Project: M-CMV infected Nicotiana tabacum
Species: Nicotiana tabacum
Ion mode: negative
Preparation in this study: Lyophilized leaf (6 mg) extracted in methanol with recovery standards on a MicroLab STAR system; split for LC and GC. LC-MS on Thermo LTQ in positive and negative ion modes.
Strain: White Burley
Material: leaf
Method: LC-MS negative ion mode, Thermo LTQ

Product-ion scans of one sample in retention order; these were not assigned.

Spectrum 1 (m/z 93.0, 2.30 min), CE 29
STRONG | 92.8
WEAK | 60.9

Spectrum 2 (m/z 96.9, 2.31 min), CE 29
STRONG | 96.8
WEAK | 52.7

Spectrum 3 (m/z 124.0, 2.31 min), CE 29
STRONG | 61.7; 79.6
MEDIUM | 104.8; 123.8
WEAK | 59.7; 103.8

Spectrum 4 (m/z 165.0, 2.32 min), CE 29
STRONG | 136.9; 146.9; 148.8
MEDIUM | 73.8; 74.8; 92.8; 100.9; 101.8; 103.0; 121.0; 131.9; 132.9; 135.8; 146.2; 147.9; 149.9; 164.9
WEAK | 60.8; 75.8; 118.9; 119.9; 133.8

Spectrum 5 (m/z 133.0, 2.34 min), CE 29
STRONG | 132.9
WEAK | 114.9

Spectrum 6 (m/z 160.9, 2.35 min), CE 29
STRONG | 116.8
MEDIUM | 72.8; 88.9; 112.8; 131.0; 132.8; 142.8; 160.9
WEAK | 58.7; 84.8; 86.8; 96.9; 98.7; 100.8; 102.9; 114.7; 117.8

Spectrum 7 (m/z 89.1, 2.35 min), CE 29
STRONG | 88.8
MEDIUM | 87.9

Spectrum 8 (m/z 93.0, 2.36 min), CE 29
STRONG | 92.8
WEAK | 73.0

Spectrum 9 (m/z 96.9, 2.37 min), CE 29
STRONG | 96.7
WEAK | 52.6

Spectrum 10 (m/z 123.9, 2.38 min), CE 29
STRONG | 61.8; 79.6
MEDIUM | 123.9
WEAK | 59.9; 91.8; 103.8; 104.8

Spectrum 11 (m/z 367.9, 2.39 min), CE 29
STRONG | 350.1
WEAK | 178.8

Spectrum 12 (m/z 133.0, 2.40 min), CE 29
STRONG | 132.9
WEAK | 88.9; 114.9
